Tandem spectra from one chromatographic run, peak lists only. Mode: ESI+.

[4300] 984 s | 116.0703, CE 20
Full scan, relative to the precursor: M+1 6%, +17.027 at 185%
> 70.0652 <1000>

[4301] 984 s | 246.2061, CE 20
> 246.2063 <1000>

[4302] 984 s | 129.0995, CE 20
> 70.0657 <124>
> 84.0810 <1000>

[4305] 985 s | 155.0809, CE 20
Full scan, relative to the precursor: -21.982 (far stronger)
> 110.0717 <1000>

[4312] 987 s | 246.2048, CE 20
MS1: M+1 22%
> 70.0650 <296>
> 88.0759 <289>
> 114.0656 <281>
> 116.0700 <308>
> 133.0973 <337>
> 246.2052 <1000>

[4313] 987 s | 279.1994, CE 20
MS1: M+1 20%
> 70.0655 <201>
> 84.0808 <131>
> 98.9760 <120>
> 115.0864 <155>
> 116.0704 <608>
> 130.0855 <207>
> 133.0964 <1000>
> 147.1123 <402>

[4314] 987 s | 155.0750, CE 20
> 110.0720 <1000>

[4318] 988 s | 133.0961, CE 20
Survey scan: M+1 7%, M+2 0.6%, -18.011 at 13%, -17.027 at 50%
> 70.0652 <1000>
> 71.0696 <42>
> 116.0704 <191>

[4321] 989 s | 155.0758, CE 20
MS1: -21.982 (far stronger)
> 110.0712 <1000>

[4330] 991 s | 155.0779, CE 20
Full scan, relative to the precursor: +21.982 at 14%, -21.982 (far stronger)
> 110.0713 <1000>

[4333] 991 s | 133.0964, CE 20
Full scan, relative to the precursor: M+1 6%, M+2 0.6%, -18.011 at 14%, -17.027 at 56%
> 70.0652 <1000>
> 71.0695 <48>
> 116.0705 <186>

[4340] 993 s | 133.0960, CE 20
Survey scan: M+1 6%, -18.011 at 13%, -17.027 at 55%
> 70.0651 <1000>
> 71.0687 <45>
> 116.0703 <178>

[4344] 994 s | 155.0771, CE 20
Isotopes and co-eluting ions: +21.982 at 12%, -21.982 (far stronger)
> 110.0712 <1000>

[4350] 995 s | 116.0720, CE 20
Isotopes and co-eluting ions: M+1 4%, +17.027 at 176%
> 70.0652 <1000>
> 71.0692 <61>
> 116.0703 <86>

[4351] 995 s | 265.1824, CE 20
> 70.0652 <211>
> 115.0864 <118>
> 116.0705 <607>
> 117.0747 <32>
> 133.0965 <1000>
> 134.1004 <63>

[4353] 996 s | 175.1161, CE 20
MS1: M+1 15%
> 70.0649 <1000>
> 116.0705 <427>

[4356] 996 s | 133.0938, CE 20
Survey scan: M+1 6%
> 70.0652 <1000>
> 71.0689 <51>
> 116.0704 <168>

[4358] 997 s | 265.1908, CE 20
> 70.0653 <194>
> 115.0862 <118>
> 116.0703 <556>
> 117.0732 <31>
> 133.0966 <1000>
> 134.1005 <62>

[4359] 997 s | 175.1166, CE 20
> 70.0654 <1000>
> 116.0701 <270>

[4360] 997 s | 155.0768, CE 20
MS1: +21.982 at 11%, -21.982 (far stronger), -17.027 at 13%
> 110.0712 <1000>

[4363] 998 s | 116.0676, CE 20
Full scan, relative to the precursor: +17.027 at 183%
> 70.0652 <1000>
> 71.0691 <36>
> 116.0707 <89>

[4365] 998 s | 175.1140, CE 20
> 70.0650 <1000>
> 116.0706 <195>
> 175.1176 <231>

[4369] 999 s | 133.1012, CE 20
> 70.0651 <1000>
> 71.0690 <47>
> 116.0705 <178>

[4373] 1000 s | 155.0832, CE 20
> 98.9765 <506>
> 110.0716 <1000>

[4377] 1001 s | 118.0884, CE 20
> 70.0650 <1000>
> 71.0688 <117>
> 116.0708 <142>
> 118.0854 <318>

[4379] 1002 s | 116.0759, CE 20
> 70.0652 <1000>
> 71.0686 <66>

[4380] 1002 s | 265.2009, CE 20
> 70.0651 <175>
> 115.0870 <143>
> 116.0703 <544>
> 117.0745 <44>
> 133.0965 <1000>
> 134.0998 <62>

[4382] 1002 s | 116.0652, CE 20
> 70.0651 <1000>
> 71.0683 <50>

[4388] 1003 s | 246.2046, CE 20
> 114.0671 <317>
> 116.0705 <433>
> 133.0972 <440>
> 246.2067 <1000>

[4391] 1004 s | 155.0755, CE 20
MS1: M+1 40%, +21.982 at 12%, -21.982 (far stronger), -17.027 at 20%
> 110.0712 <1000>

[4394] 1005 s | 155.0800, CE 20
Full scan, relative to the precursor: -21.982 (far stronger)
> 110.0713 <1000>

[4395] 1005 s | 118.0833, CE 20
> 70.0649 <1000>
> 71.0686 <174>
> 118.0860 <513>

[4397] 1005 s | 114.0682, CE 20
> 70.0651 <1000>

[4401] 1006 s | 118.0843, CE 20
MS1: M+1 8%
> 70.0650 <1000>
> 71.0693 <200>
> 118.0862 <965>

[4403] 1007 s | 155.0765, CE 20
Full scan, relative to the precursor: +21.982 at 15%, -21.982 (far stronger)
> 110.0711 <1000>

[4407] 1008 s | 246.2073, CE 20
> 70.0646 <406>
> 88.0755 <482>
> 246.2061 <1000>

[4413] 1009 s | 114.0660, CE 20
> 70.0654 <1000>

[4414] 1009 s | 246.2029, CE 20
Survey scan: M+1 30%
> 246.2065 <1000>

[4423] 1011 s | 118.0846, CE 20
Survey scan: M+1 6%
> 70.0652 <657>
> 118.0859 <1000>

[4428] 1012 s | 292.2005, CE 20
> 118.0862 <1000>
> 175.1176 <399>

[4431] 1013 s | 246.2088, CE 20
> 246.2076 <1000>

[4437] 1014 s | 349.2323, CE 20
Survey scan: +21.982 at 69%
> 175.1177 <1000>

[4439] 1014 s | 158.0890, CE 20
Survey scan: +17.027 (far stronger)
> 98.9753 <1000>
> 110.0710 <582>

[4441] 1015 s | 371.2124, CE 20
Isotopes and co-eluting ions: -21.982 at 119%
> 197.0989 <1000>

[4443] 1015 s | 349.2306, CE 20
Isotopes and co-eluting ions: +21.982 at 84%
> 175.1178 <1000>

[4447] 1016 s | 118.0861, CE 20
> 70.0645 <548>
> 118.0858 <1000>

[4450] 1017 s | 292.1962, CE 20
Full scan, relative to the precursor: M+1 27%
> 118.0862 <1000>
> 175.1178 <397>

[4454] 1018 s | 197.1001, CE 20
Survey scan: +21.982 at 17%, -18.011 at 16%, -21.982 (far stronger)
> 179.0902 <1000>

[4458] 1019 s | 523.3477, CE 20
> 175.1179 <1000>
> 219.0822 <387>
> 349.2312 <426>

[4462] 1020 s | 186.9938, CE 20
> 104.9928 <1000>

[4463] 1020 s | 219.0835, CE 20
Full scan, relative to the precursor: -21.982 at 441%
> 98.9751 <1000>

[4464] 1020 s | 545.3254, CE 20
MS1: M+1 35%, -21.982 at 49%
> 197.1001 <719>
> 219.0830 <214>
> 371.2129 <1000>

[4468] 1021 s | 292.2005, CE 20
> 118.0861 <1000>
> 175.1185 <388>

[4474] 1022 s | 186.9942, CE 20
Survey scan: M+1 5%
> 104.9928 <1000>

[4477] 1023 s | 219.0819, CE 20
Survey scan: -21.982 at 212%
> 98.9758 <292>
> 159.0492 <421>
> 177.0599 <270>
> 219.0815 <1000>

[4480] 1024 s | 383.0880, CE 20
> 104.9927 <139>
> 219.0814 <1000>

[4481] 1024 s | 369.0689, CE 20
> 179.0886 <172>
> 197.0997 <1000>
> 219.0809 <628>

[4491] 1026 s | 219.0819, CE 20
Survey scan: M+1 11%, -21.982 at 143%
> 159.0501 <443>
> 177.0607 <255>
> 219.0815 <1000>

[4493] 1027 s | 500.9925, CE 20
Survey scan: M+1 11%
> 104.9926 <628>
> 172.9775 <131>
> 186.9938 <791>
> 219.0809 <56>
> 254.9820 <492>
> 255.9855 <46>
> 268.9981 <1000>
> 270.0021 <59>
> 336.9854 <91>
> 351.0017 <138>
> 418.9885 <417>
> 433.0049 <189>
> 500.9940 <84>

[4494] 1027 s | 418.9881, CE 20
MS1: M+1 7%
> 90.9768 <85>
> 104.9924 <1000>
> 172.9787 <99>
> 186.9943 <514>
> 254.9822 <339>
> 268.9984 <389>
> 270.0007 <35>

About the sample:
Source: Homo sapiens
Acquired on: Bruker Impact II QqTOF
Clinical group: compensated NAFLD-related cirrhosis
Material: serum
Method: HILIC; SeQuant ZIC-pHILIC Column; Bruker Impact II QqTOF
This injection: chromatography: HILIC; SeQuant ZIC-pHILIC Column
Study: Cirrhosis-related metabolomics study
